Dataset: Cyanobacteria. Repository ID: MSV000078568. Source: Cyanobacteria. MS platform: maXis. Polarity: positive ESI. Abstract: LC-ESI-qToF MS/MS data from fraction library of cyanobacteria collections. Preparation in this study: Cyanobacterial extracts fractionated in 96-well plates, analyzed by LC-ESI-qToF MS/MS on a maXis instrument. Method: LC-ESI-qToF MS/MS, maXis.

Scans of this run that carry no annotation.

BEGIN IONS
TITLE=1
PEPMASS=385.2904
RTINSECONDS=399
107.1184 45
196.1287 34
217.1019 36
242.9163 44
279.1393 34
289.9431 34
296.1717 33
308.2610 37
309.3803 38
320.0506 33
325.6619 35
339.2415 39
361.6736 51
383.3143 33
383.3611 35
385.2921 999
END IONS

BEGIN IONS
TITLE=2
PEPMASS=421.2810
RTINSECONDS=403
149.0610 59
168.0563 92
193.0801 65
204.0427 65
232.0164 70
284.9323 74
293.1414 64
294.1510 85
301.1458 85
306.9312 72
308.9501 62
326.8846 67
341.2169 72
351.1892 148
383.2562 59
419.1859 102
419.2765 535
421.2810 999
END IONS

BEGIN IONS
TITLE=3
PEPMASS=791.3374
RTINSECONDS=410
216.9262 69
309.0761 67
321.2057 89
331.1883 71
331.2173 67
370.2526 64
420.2451 67
509.1038 67
664.7836 66
676.2617 238
677.2505 133
678.2510 125
679.2773 96
788.4449 89
789.3375 732
789.5668 67
789.8141 75
791.3411 999
END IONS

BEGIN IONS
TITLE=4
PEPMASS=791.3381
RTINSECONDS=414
226.9468 39
234.1090 37
352.0490 47
676.2562 244
677.2544 73
678.2573 250
679.2598 82
789.3405 896
791.3411 999
END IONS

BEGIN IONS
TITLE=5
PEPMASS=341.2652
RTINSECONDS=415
114.0650 65
132.0847 67
151.0776 67
161.1256 83
225.0750 76
288.6877 81
305.1662 87
322.2699 90
341.2653 999
END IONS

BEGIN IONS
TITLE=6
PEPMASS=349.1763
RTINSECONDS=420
135.0542 57
148.0420 56
152.1067 60
210.9782 66
222.9090 66
258.2174 53
271.0745 59
271.1072 78
315.1310 68
347.1942 62
347.2213 66
349.1772 999
END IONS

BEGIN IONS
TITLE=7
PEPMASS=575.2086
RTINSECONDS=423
241.0524 48
262.1051 54
279.1959 51
299.0712 325
300.0905 50
320.1291 48
371.0921 752
372.0958 123
373.0994 98
375.7068 52
387.0998 52
519.1464 999
520.1489 396
521.1430 52
537.3606 48
537.4252 50
546.2931 52
575.2085 556
END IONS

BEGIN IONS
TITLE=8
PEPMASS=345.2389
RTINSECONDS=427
136.0738 63
144.0992 63
159.1029 54
165.0703 59
214.0188 54
214.9195 74
224.9073 123
235.1375 55
245.1238 54
248.1904 71
267.2183 56
268.2666 48
295.0971 50
305.6769 74
315.6575 47
325.1772 74
337.1916 75
345.2388 999
END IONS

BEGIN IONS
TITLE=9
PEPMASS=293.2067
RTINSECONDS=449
137.1218 66
143.0447 143
158.9616 94
159.1129 62
214.1208 43
226.9519 93
233.9362 43
236.1241 50
250.8976 60
273.2169 39
291.1389 35
291.1755 37
291.2169 66
293.2078 999
END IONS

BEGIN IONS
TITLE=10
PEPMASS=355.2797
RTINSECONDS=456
102.0483 76
153.1591 86
159.0853 62
233.1545 60
239.1372 60
288.9172 122
296.1855 64
298.8840 74
335.3120 136
345.0956 70
353.3080 136
355.2796 999
END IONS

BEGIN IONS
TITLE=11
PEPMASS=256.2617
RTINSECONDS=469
97.0636 40
112.0435 38
116.1061 42
133.0995 42
137.1041 38
163.1043 44
183.1032 44
183.9067 40
189.1603 43
229.0451 51
231.0376 40
232.9232 35
245.1390 38
256.2617 999
END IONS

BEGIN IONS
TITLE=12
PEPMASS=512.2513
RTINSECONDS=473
171.1373 80
184.0907 68
226.9477 72
242.0423 81
277.1841 80
279.1826 74
369.2878 65
411.3080 81
448.8745 74
474.8496 68
509.3477 50
509.5861 74
510.2312 67
512.2503 999
END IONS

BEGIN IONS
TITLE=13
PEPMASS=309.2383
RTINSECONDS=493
149.1069 53
169.1173 52
221.0967 72
223.1614 56
229.1176 60
243.9409 52
249.2072 52
265.1459 77
278.1756 72
279.2322 63
288.1630 59
307.2250 187
309.2394 999
END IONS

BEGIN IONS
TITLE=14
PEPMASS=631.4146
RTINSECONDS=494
158.9678 81
226.9538 85
331.2140 81
333.2157 93
343.1937 113
346.1684 95
419.2046 81
424.8759 83
464.4427 77
467.8315 79
486.3531 87
489.3537 127
550.7864 85
573.8323 77
628.3959 97
629.4991 81
629.7988 101
631.4179 999
END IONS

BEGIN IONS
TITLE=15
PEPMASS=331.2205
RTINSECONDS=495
295.7063 30
305.9800 27
308.1739 33
331.2214 999
END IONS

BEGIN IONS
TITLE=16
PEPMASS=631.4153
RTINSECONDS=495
147.0629 73
162.9446 96
253.1032 81
267.1563 84
286.7292 77
293.0732 73
313.0569 63
316.1566 84
347.1931 104
348.2848 77
467.2168 62
467.3454 77
475.1535 77
571.3897 62
575.2309 65
625.6904 60
628.3938 79
631.4156 999
END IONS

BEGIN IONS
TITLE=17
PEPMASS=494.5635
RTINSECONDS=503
109.0305 33
128.9512 30
200.9162 30
219.1011 30
220.9345 45
226.9509 43
238.9468 38
241.1301 29
242.2846 69
288.9260 74
365.1994 34
374.7166 40
401.1752 34
417.3412 32
428.2191 29
452.3272 29
465.8545 30
494.5661 999
END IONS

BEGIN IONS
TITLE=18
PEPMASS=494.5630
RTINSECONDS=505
201.0601 25
226.9504 35
288.9217 64
292.9134 23
317.3613 22
336.2645 20
343.0618 25
362.9375 23
381.2982 43
414.8524 23
427.1653 26
447.5099 23
450.0821 24
473.2989 24
492.0974 29
492.3353 22
492.5391 27
494.5658 999
END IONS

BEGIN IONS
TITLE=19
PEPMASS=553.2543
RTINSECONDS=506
189.1181 61
230.0621 55
230.9233 54
271.1599 53
275.0940 61
288.9236 50
292.9201 66
333.2599 51
349.2645 64
376.1665 65
389.3474 54
417.7924 72
436.8704 53
468.3492 72
479.3018 55
526.1346 58
530.3616 75
553.2568 999
END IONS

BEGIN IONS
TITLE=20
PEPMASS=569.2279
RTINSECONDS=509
122.0963 80
158.9638 64
226.9458 68
262.9203 66
307.2267 64
369.1491 64
383.3176 75
411.2544 73
430.9124 59
446.9819 71
499.3232 64
537.3730 66
566.2610 62
567.3900 55
569.2283 999
END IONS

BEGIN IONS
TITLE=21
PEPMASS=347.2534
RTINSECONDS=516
117.9662 56
148.0852 75
158.9670 49
166.0303 65
218.9647 77
235.1336 55
237.1677 57
276.9051 60
280.9940 72
281.1408 52
289.1060 65
290.1391 49
300.8859 49
315.2326 68
325.7366 57
326.8872 47
345.1637 55
347.2536 999
END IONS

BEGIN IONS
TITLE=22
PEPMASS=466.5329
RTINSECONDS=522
141.9618 24
187.0870 25
211.0679 25
226.9449 23
271.3105 26
279.3091 22
284.7677 27
289.1069 32
309.9094 24
316.6912 29
330.9166 23
331.2136 26
354.2329 28
377.8436 27
430.9124 24
450.6815 41
464.2379 26
466.5347 999
END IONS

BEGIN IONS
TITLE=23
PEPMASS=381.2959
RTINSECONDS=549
90.9773 26
109.1033 26
131.0001 26
133.0791 20
211.9391 19
218.0150 19
222.8317 19
226.9556 20
239.2357 24
242.9225 21
305.9241 27
306.2932 19
315.1910 23
315.2546 21
323.2241 21
324.8113 25
363.2615 25
381.2975 999
END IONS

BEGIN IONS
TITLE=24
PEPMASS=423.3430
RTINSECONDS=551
200.9557 106
269.1972 77
281.1655 72
288.9313 74
383.3269 65
387.7588 120
402.2325 84
403.2271 75
421.2427 77
421.4747 68
423.3450 999
END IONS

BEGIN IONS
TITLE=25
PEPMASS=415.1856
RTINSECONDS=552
116.0503 123
172.1159 320
173.1078 84
226.9510 60
243.0562 66
288.9175 66
289.2525 62
301.1528 73
306.2970 65
323.2316 74
367.2751 62
369.2388 53
378.7922 63
384.2077 58
397.3212 115
413.2710 63
413.3296 134
415.1885 999
END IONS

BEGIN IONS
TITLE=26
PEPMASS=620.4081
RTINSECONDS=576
208.1025 74
263.1252 207
264.9244 86
276.1476 83
280.1843 83
375.1935 83
387.3736 79
440.1460 86
483.2657 72
492.1403 90
574.7464 79
577.2846 126
582.4034 77
600.4434 79
617.3730 129
617.9235 151
618.4671 291
620.4080 999
END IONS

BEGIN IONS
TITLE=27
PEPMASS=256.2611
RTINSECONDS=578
123.1170 80
183.9071 63
197.9112 53
214.0160 60
215.2261 63
224.1260 59
233.0087 62
237.1805 53
239.1279 65
243.0498 62
254.1777 54
256.2626 999
END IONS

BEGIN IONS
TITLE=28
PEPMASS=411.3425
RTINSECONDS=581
107.0895 98
133.0997 102
208.9448 72
368.3511 72
409.3895 87
411.3438 999
END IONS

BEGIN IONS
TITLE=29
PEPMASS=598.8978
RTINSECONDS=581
226.9521 414
237.1406 464
243.9379 484
257.2458 353
258.1884 444
261.1038 404
286.2236 797
348.7954 404
460.8493 424
461.0971 484
466.1371 383
505.1987 686
530.5396 353
531.4615 383
560.8002 363
587.9214 616
596.3048 393
598.9061 999
END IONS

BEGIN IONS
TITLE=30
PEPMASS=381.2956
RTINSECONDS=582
107.9642 55
158.9616 58
264.9269 39
315.1825 50
323.8563 63
339.1520 46
354.2760 60
378.2054 45
379.2280 49
379.2766 39
381.2944 999
END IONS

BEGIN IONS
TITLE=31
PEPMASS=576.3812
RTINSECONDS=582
226.9541 149
238.8961 120
284.9006 90
301.0614 79
301.1719 81
306.8874 90
306.9440 85
320.8616 120
430.9067 64
439.2675 81
442.8750 140
556.5051 77
573.4008 149
574.3931 177
574.4535 88
574.4717 75
576.3812 999
END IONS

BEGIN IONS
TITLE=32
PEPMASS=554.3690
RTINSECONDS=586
158.9597 72
226.9496 137
269.9807 74
292.2863 79
312.8311 72
392.8459 70
405.8441 74
413.7372 77
420.8912 79
499.8490 74
513.3828 63
535.3964 88
543.3806 72
554.3718 999
END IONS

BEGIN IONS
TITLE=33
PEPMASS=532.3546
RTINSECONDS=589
158.9679 78
207.0159 58
209.0772 69
264.2583 65
304.2622 56
362.9244 96
381.2881 102
391.1989 59
395.2365 67
418.9445 56
437.8439 66
466.1973 69
467.0056 70
467.7931 59
514.4661 59
529.3910 95
530.5248 186
532.3553 999
END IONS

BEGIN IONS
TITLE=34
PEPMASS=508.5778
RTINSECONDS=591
98.1018 126
100.0732 92
146.1010 112
223.0988 94
226.9514 140
239.2383 94
282.3036 100
284.2898 183
306.8898 157
322.9552 108
340.4041 94
347.1761 81
363.2874 83
379.2717 83
461.9517 102
472.2759 136
506.5775 81
508.5782 999
END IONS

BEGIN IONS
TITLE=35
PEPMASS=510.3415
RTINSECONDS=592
219.8730 61
226.9527 76
238.0484 48
284.2922 49
306.9007 46
309.8596 43
373.2065 54
411.4808 47
439.1520 45
442.8735 43
446.8182 47
456.8282 43
472.7951 50
473.1044 52
499.8541 144
507.5677 48
508.5760 664
510.3423 999
END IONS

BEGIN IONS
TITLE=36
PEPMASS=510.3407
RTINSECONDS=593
188.1032 80
263.1172 93
264.1222 88
270.3118 148
302.8846 88
340.3633 80
349.3188 74
353.2246 89
410.4635 84
419.3137 88
444.8550 78
471.1211 97
492.5475 88
499.3452 86
499.3808 78
508.3228 93
508.5776 999
510.3394 350
END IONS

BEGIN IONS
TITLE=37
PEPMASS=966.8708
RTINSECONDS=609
226.9476 70
492.5469 51
494.5640 999
495.2964 248
495.5674 316
496.3051 83
496.5666 108
497.3077 40
513.3049 42
966.8721 89
END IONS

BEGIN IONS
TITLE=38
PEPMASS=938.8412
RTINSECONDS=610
226.9454 92
242.9201 66
244.0523 51
430.9137 84
466.3979 44
466.5311 999
467.3010 51
467.5365 594
468.5421 97
469.5627 45
488.8023 76
600.4566 46
629.0832 48
692.8239 45
711.2765 44
805.8434 50
887.8602 45
938.8362 134
END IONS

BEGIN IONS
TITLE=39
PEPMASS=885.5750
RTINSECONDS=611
147.9813 56
158.9594 53
226.9473 145
413.2643 202
494.5616 999
494.9127 56
495.2972 300
495.5653 302
496.3026 155
496.5721 143
497.2992 74
530.5190 73
536.3961 53
573.1553 53
746.8752 56
803.7673 53
821.0590 55
885.5801 59
END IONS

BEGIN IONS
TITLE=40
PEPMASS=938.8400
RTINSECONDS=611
124.0506 72
133.0238 64
158.9672 66
226.9512 224
362.9229 91
430.8994 91
437.3314 78
466.5327 999
467.5338 265
468.5400 150
544.5400 67
668.8427 64
702.8760 67
769.4709 63
803.7786 67
869.7127 67
872.1857 70
935.5345 63
END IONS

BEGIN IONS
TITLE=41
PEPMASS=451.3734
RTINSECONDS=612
184.8826 54
381.2948 122
382.8427 41
395.1334 42
403.2818 42
413.2643 264
413.3688 44
414.2648 45
420.8158 42
431.2878 47
451.3753 999
END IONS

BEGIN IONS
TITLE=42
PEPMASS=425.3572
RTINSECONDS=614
109.0988 41
228.2658 35
271.8972 44
288.9316 36
313.7893 31
355.2032 32
358.1616 42
385.1477 34
393.3798 30
425.3584 999
END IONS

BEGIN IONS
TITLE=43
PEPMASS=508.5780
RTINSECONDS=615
136.0319 60
200.9579 55
226.9494 90
256.2952 49
270.3111 55
280.8643 55
303.8941 61
320.8556 64
337.8020 49
373.2375 56
458.7278 57
459.2993 51
465.5173 51
492.5599 128
505.4296 60
505.5611 49
506.5757 78
508.5789 999
END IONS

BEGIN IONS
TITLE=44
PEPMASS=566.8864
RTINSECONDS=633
144.9849 97
158.9633 242
159.9629 86
226.9509 820
230.9263 87
242.9259 93
260.0664 87
294.9368 288
348.2943 91
362.9262 760
363.9316 171
364.9178 135
379.0015 98
430.9135 999
431.9158 221
533.3137 87
563.4291 128
564.4442 91
END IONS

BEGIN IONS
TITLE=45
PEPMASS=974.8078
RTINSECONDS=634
160.9664 91
226.9536 448
294.9401 128
362.9267 226
430.9147 189
466.5386 145
467.5316 124
494.5656 999
495.5695 394
496.5630 116
635.9037 95
667.8665 85
702.8576 305
770.8538 122
771.8818 93
838.8444 91
906.2609 91
942.6791 118
END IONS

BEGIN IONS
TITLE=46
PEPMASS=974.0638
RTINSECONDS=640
90.9755 90
158.9631 151
226.9499 538
362.9275 128
363.9524 92
430.9077 174
466.5287 206
494.5651 999
495.5698 557
498.9231 97
566.8761 93
702.8646 236
703.8686 107
770.8563 105
823.2631 111
838.8359 315
878.8124 107
906.8093 101
END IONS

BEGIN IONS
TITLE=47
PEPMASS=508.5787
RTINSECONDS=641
158.9749 24
175.9513 23
179.1231 24
184.8828 27
218.0414 24
226.9542 55
270.3153 22
306.8946 35
374.8855 27
390.8604 32
398.1106 23
439.1416 34
441.2867 33
452.5253 32
471.7966 30
506.5197 30
506.5515 38
508.5791 999
END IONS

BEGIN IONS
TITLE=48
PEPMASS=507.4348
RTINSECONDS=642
90.9759 36
226.9528 63
233.9002 35
242.2905 38
256.3025 32
284.3282 33
294.9370 33
341.2872 36
345.3662 39
362.9208 44
480.1960 43
493.5159 33
504.3219 50
504.4961 34
504.8257 34
505.3195 35
505.5044 43
507.4387 999
END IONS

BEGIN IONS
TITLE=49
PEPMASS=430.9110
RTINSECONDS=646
140.1438 58
158.9624 235
182.0546 45
221.9945 56
226.9519 999
227.9545 57
228.9528 47
252.8745 117
294.9455 119
312.3000 45
320.8640 60
329.1807 45
362.9291 101
375.1090 45
391.3682 46
428.2265 107
428.3731 50
429.3517 46
END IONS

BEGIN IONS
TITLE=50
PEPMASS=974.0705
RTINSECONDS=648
158.9608 85
226.9508 285
227.9537 71
294.9361 87
362.9274 189
430.9114 128
479.5229 56
494.5646 999
495.5666 290
496.5717 72
498.8988 123
566.8947 146
702.8654 67
770.8475 74
837.8026 55
838.8297 57
865.2979 60
972.5300 56
END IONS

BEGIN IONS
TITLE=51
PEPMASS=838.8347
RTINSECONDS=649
158.9598 372
226.9489 999
242.9247 93
294.9416 148
299.1201 97
354.2983 97
362.9249 252
430.9050 330
437.8877 104
452.2057 104
453.1881 111
502.4714 97
566.8906 467
567.8962 144
634.8740 135
668.8638 100
702.8550 199
770.8416 168
END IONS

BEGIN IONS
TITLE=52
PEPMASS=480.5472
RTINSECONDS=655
141.1235 16
180.0675 16
204.0200 16
213.1318 20
230.2431 16
256.2615 42
256.2988 17
277.9038 20
284.2976 17
312.3354 19
355.3801 19
400.3978 20
439.0196 28
441.2925 63
473.8355 17
478.3739 20
478.5677 20
480.5488 999
END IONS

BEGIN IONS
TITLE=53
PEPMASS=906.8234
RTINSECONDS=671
158.9632 270
226.9488 999
362.9224 209
430.9085 163
452.5261 99
456.8339 96
470.9633 101
494.5492 103
498.8963 142
509.5711 108
566.8837 296
627.2595 110
634.8717 410
702.8597 266
766.3384 119
770.8470 270
838.2928 137
838.8245 110
END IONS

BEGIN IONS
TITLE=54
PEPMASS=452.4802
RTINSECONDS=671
158.9586 87
228.2277 89
229.2413 314
256.2599 67
271.9775 95
284.2986 97
297.8538 91
298.3073 84
343.1397 130
353.2342 123
382.2911 143
385.1968 91
403.2591 76
412.9736 91
450.3225 54
452.4775 999
END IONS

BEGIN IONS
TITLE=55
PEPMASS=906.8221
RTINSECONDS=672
158.9611 190
226.9507 999
294.9324 168
362.9229 449
363.9331 230
430.9124 223
492.5735 112
494.5676 209
498.9030 261
566.8943 199
567.9046 151
575.2543 114
634.8723 482
702.8696 250
768.0311 105
770.8521 540
803.8074 105
906.8213 172
END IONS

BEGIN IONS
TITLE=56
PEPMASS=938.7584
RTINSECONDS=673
120.9840 116
226.9491 999
294.9432 87
354.8022 91
362.9261 135
390.8485 89
430.9106 187
491.7610 95
498.8967 122
518.0840 129
522.5869 145
523.6013 95
566.8883 102
608.1353 131
634.8746 120
702.8663 182
755.7303 93
770.8502 131
END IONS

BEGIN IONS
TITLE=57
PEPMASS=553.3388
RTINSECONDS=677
158.9600 47
226.9488 76
441.2109 118
442.2188 64
497.2773 999
498.2835 138
499.2881 95
END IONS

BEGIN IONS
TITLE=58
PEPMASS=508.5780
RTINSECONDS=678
226.9426 20
260.7954 16
284.3249 16
363.0948 15
371.1634 22
373.1536 21
375.7997 15
412.2695 17
441.2983 27
442.2995 19
443.3005 18
451.8104 16
453.7866 15
485.6629 16
506.0789 17
506.5325 37
506.7677 15
508.5804 999
END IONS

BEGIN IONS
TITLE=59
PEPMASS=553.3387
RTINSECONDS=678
158.9901 86
166.0719 66
199.1397 70
226.9479 85
243.2920 86
268.2049 60
282.3077 96
352.8965 63
394.3905 59
431.9088 59
441.2167 93
441.3191 66
497.2794 999
498.2794 224
499.2841 109
520.5384 87
550.5180 66
550.6235 89
END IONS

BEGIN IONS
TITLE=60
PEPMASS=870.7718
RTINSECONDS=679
158.9631 251
201.0091 102
226.9517 999
227.9493 100
235.1283 94
257.9713 144
333.1653 129
362.9273 334
374.8087 109
379.9124 118
430.9161 249
467.3330 100
557.8165 109
566.8872 126
592.2664 96
593.2936 98
702.8740 170
870.7619 100
END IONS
